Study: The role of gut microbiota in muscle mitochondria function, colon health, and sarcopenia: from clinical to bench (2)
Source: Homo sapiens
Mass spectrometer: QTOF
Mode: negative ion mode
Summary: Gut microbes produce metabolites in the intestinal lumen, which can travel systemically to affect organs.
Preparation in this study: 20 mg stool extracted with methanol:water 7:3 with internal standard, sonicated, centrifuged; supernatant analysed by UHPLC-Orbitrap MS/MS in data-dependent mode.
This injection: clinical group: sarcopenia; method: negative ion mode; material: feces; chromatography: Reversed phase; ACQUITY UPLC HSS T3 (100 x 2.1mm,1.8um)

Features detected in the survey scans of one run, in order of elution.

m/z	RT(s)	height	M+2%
271.923	75	3.4e2	-
99.045	75	3.1e2	-
125.874	76	1.7e3	-
277.860	76	1.4e3	-
243.881	76	1.2e3	-
291.985	76	6.2e2	-
281.854	76	5.8e2	-
285.108	76	5.5e2	-
73.030	76	4.5e2	-
116.018	76	3.6e2	-
316.152	76	3.2e2	-
360.072	76	3.1e2	-
279.858	76	1.7e3	-
157.863	76	3.0e2	-
277.086	77	4.0e2	-
143.035	77	3.9e2	-
239.056	77	3.2e2	-
124.041	77	4.9e2	-
111.020	77	3.0e2	-
135.031	78	1.0e3	-
265.041	78	6.7e2	-
78.959	78	6.4e2	-
330.070	78	5.9e2	-
257.076	78	5.0e2	-
303.048	78	4.6e2	-
184.061	78	4.4e2	-
172.062	78	3.3e2	-
263.044	78	1.6e3	-
389.905	78	1.1e3	-
351.932	78	1.0e3	-
387.908	78	8.3e2	-
353.929	78	6.4e2	-
299.925	78	5.0e2	-
290.063	78	5.0e2	-
287.085	78	4.7e2	-
385.124	78	4.6e2	-
391.938	78	4.6e2	-
237.088	78	4.2e2	-
201.087	78	4.1e2	-
301.923	78	3.9e2	-
387.139	78	2.7e2	-
217.071	79	5.0e2	-
259.816	79	4.9e2	-
344.911	79	3.3e2	-
318.061	79	5.0e2	-
359.156	79	4.8e2	-
305.086	79	3.5e2	-
201.124	80	8.7e2	-
138.019	80	5.9e2	-
345.079	80	5.2e2	-
150.042	80	4.4e2	-
193.018	80	4.3e2	-
235.072	80	3.7e2	-
981.015	80	3.6e2	-
587.124	80	3.3e2	-
1036.994	80	2.9e2	-
210.087	80	6.8e2	-
302.135	80	5.5e2	-
94.031	80	5.0e2	-
241.070	80	2.8e2	-
147.067	81	8.9e2	-
187.109	81	4.4e2	-
129.056	81	4.3e2	-
393.893	81	3.5e2	-
192.958	81	3.9e2	-
180.067	81	2.8e2	-
208.097	82	6.6e2	-
178.087	82	5.1e2	-
375.096	82	5.8e2	-
269.914	82	5.5e2	-
145.862	82	4.3e2	-
201.834	82	3.7e2	-
275.022	82	3.1e2	-
205.071	83	5.6e2	-
97.960	83	5.2e2	-
304.151	83	4.3e2	-
141.017	83	3.9e2	-
181.037	83	4.0e2	-
184.884	83	3.6e2	-
197.903	83	4.0e2	-
232.975	83	2.8e2	-
227.904	84	1.2e3	-
229.901	84	6.1e2	-
116.929	84	5.1e2	-
203.886	84	4.2e2	-
195.933	84	3.6e2	-
210.900	84	3.4e2	-
144.066	85	4.4e2	-
197.902	85	3.8e2	-
186.856	85	3.5e2	-
151.887	85	3.5e2	-
124.892	85	3.4e2	-
201.889	85	5.9e2	-
209.949	85	5.6e2	-
223.846	85	5.1e2	-
188.093	86	3.9e2	-
135.031	86	8.8e2	-
287.054	86	6.2e2	-
158.847	86	4.2e2	-
157.863	86	3.6e2	-
384.934	86	3.3e2	-
115.041	87	1.3e3	-
145.051	87	6.4e2	-
157.019	87	5.6e2	-
332.146	87	4.9e2	-
373.172	87	3.5e2	-
85.030	87	2.5e2	-
319.140	87	4.6e2	-
359.156	87	3.6e2	-
301.941	88	4.3e2	-
332.019	88	3.7e2	-
379.918	88	4.1e2	-
180.831	88	2.5e2	-
468.150	89	9.7e2	-
153.042	89	7.2e2	-
530.140	89	3.6e2	-
302.066	89	7.6e2	-
150.042	89	5.6e2	-
255.135	89	5.4e2	-
470.146	89	4.6e2	-
329.085	89	3.9e2	-
186.856	90	3.3e2	-
309.108	90	6.2e2	-
304.062	90	3.3e2	-
211.072	91	5.7e2	-
305.087	91	3.7e2	-
339.983	92	1.0e3	-
239.931	92	9.0e2	-
310.950	92	5.3e2	-
426.162	92	5.0e2	-
360.141	92	4.1e2	-
128.036	92	3.8e2	-
249.952	92	1.7e3	-
138.056	92	1.2e3	-
217.025	92	1.1e3	-
372.051	92	9.0e2	-
217.883	92	8.9e2	-
241.069	92	7.8e2	-
274.973	92	5.3e2	-
343.941	92	4.8e2	-
219.021	92	4.4e2	-
420.081	92	4.2e2	-
455.053	92	4.2e2	-
355.001	92	3.7e2	-
311.955	92	3.4e2	-
59.015	92	2.7e2	-
279.015	93	1.6e3	-
301.973	93	1.3e3	-
141.056	93	1.1e3	-
108.046	93	6.0e2	-
304.006	93	5.7e2	-
317.056	93	4.9e2	-
275.907	93	4.9e2	-
408.027	93	4.2e2	-
377.956	93	3.7e2	-
341.980	93	3.5e2	-
195.770	93	2.7e2	-
244.043	93	1.4e3	-
341.121	93	9.5e2	-
309.944	93	8.0e2	-
287.926	93	5.9e2	-
204.936	93	5.7e2	-
375.960	93	5.1e2	-
295.984	93	4.8e2	-
245.959	93	4.5e2	-
271.939	93	4.1e2	-
277.905	93	3.5e2	-
95.051	93	3.3e2	-
331.927	93	2.6e2	-
215.887	94	1.4e3	-
200.863	94	5.8e2	-
179.038	94	5.1e2	-
85.066	94	4.7e2	-
281.935	94	3.9e2	-
293.012	94	2.7e2	-
295.093	94	4.2e2	-
241.928	94	4.1e2	-
320.910	94	4.0e2	-
202.861	94	4.0e2	-
271.999	95	8.2e2	-
253.860	95	5.9e2	-
189.041	95	5.2e2	-
263.975	95	3.5e2	-
265.119	95	4.0e2	-
251.863	96	5.7e2	-
198.078	96	3.3e2	-
363.941	96	2.8e2	-
188.093	96	6.1e2	-
373.172	96	3.7e2	-
235.083	96	2.8e2	-
514.892	96	2.6e2	-
154.026	97	2.6e2	-
539.139	97	1.1e3	-
367.011	97	4.7e2	-
332.146	98	7.4e2	-
254.067	98	6.6e2	-
393.892	98	3.2e2	-
335.064	98	9.9e2	-
588.108	98	3.1e2	-
130.943	99	5.6e2	-
595.140	99	4.2e2	-
210.900	99	4.1e2	-
232.975	99	3.8e2	-
181.839	99	3.2e2	-
269.913	99	6.9e2	-
191.056	99	2.6e2	-
179.841	100	7.4e2	-
223.847	100	6.0e2	-
192.958	100	5.4e2	-
251.095	100	4.8e2	-
219.978	100	8.9e2	-
243.896	100	5.9e2	-
184.885	100	4.0e2	-
186.856	100	3.9e2	-
195.933	100	3.6e2	-
193.816	100	3.5e2	-
146.939	100	2.5e2	-
291.989	101	5.6e2	-
185.875	101	2.9e2	-
201.835	101	2.7e2	-
249.978	101	1.7e3	-
387.140	101	7.0e2	-
222.952	101	4.9e2	-
227.903	101	4.5e2	-
197.903	101	3.5e2	-
267.941	101	3.0e2	-
88.041	102	6.7e2	-
167.909	102	3.1e2	-
291.876	102	7.6e2	-
293.874	102	6.0e2	-
201.124	103	1.2e3	-
94.030	103	1.1e3	-
122.894	103	1.1e3	-
255.899	103	8.5e2	-
555.134	103	7.8e2	-
134.047	103	7.2e2	-
302.065	103	6.1e2	-
198.907	103	2.8e2	-
144.066	103	1.5e3	-
224.827	103	6.8e2	-
295.869	103	3.5e2	-
215.057	103	3.2e2	-
176.837	104	1.1e3	-
571.130	104	5.6e2	-
195.053	104	5.5e2	-
113.025	104	5.5e2	-
257.897	104	5.5e2	-
250.983	104	3.1e2	-
117.056	104	1.4e3	-
69.035	104	3.5e2	-
1036.991	104	2.5e2	-
140.035	105	4.4e2	-
245.895	105	3.5e2	-
145.862	105	3.4e2	-
157.863	105	3.4e2	-
981.016	105	2.9e2	-
198.077	105	3.7e2	-
187.063	105	3.3e2	-
197.067	105	3.2e2	-
360.177	105	3.0e2	-
217.119	106	1.4e3	-
611.136	106	1.1e3	-
103.920	106	8.9e2	-
121.923	106	2.8e2	-
114.056	107	2.7e2	-
284.021	108	1.1e3	-
360.006	108	3.9e2	-
244.130	108	1.3e3	-
103.055	108	1.0e3	-
254.976	108	9.2e2	-
143.071	108	8.9e2	-
480.029	108	7.9e2	-
326.910	108	6.7e2	-
472.056	108	5.9e2	-
123.902	108	4.9e2	-
173.045	108	4.5e2	-
290.933	108	4.5e2	-
481.032	108	4.4e2	-
328.009	108	3.9e2	-
300.991	108	3.9e2	-
258.146	109	9.3e2	-
249.049	109	8.7e2	-
222.030	109	8.6e2	-
351.132	109	7.6e2	-
324.913	109	6.9e2	-
246.075	109	6.1e2	-
288.936	109	5.7e2	-
279.019	109	5.1e2	-
384.077	109	4.8e2	-
325.035	109	4.5e2	-
288.156	109	4.5e2	-
316.963	109	3.1e2	-
289.944	109	3.0e2	-
442.083	109	2.9e2	-
293.114	109	7.4e2	-
337.025	109	4.9e2	-
322.060	109	3.7e2	-
389.156	110	5.6e2	-
188.093	110	3.8e2	-
572.113	110	8.7e2	-
175.061	110	5.4e2	-
258.062	111	2.9e2	-
225.087	111	1.3e3	-
406.162	111	6.1e2	-
345.177	111	3.2e2	-
392.966	112	5.3e2	-
355.076	112	2.9e2	-
173.082	112	8.8e2	-
405.918	112	8.0e2	-
389.991	112	7.6e2	-
318.166	112	6.6e2	-
414.035	112	6.3e2	-
383.988	112	4.9e2	-
239.904	112	3.6e2	-
241.902	112	2.8e2	-
152.036	113	6.1e2	-
241.920	113	5.6e2	-
316.151	113	4.5e2	-
384.934	113	3.9e2	-
369.943	113	3.9e2	-
125.035	113	2.7e2	-
302.172	113	2.7e2	-
117.056	113	1.6e3	-
231.135	113	1.3e3	-
240.051	113	5.9e2	-
108.046	113	5.0e2	-
243.917	113	3.2e2	-
201.124	114	1.8e3	-
156.103	114	1.6e3	-
189.957	114	1.5e3	-
424.102	114	5.5e2	-
360.177	114	5.5e2	-
192.958	114	5.3e2	-
346.161	114	5.0e2	-
539.139	115	9.4e2	-
397.083	115	5.6e2	-
279.135	115	5.5e2	-
302.135	115	4.1e2	-
145.862	115	3.8e2	-
595.141	115	1.2e3	-
97.960	115	4.0e2	-
210.124	116	1.3e3	-
289.106	116	7.4e2	-
288.155	116	6.2e2	-
259.082	116	4.1e2	-
367.012	116	3.4e2	-
315.166	117	6.1e2	-
203.886	117	5.7e2	-
245.895	117	4.3e2	-
167.882	117	3.4e2	-
955.968	117	2.6e2	-
184.885	117	4.3e2	-
157.863	117	3.1e2	-
236.056	118	6.5e2	-
243.897	118	5.9e2	-
190.051	118	4.9e2	-
441.092	118	3.8e2	-
235.109	118	3.6e2	-
195.933	118	3.3e2	-
227.904	118	3.1e2	-
357.076	118	1.3e3	-
90.986	118	7.2e2	-
115.040	118	5.4e2	-
374.156	118	3.9e2	-
173.045	118	3.6e2	-
214.879	118	2.7e2	-
245.114	119	1.5e3	-
227.103	119	4.5e2	-
232.028	119	6.1e2	-
258.145	119	5.4e2	-
59.015	119	3.3e2	-
277.119	120	4.7e2	-
359.156	120	4.1e2	-
389.165	120	3.6e2	-
210.900	120	2.8e2	-
161.082	121	5.2e2	-
158.082	121	9.2e2	-
250.983	121	8.5e2	-
216.012	122	9.8e2	-
295.870	122	9.6e2	-
285.059	122	5.7e2	-
220.930	122	4.5e2	-
229.003	122	4.4e2	-
259.894	122	3.7e2	-
282.918	122	3.3e2	-
231.978	122	6.1e2	-
273.061	122	3.2e2	-
333.074	122	2.9e2	-
330.166	123	5.2e2	-
108.046	123	4.0e2	-
221.093	123	3.3e2	-
195.053	123	1.1e3	-
306.991	123	3.8e2	-
146.083	123	3.3e2	-
253.071	124	4.1e2	-
223.847	124	5.1e2	-
433.094	124	4.0e2	-
157.863	124	3.3e2	-
346.162	125	1.7e3	-
206.996	125	6.6e2	-
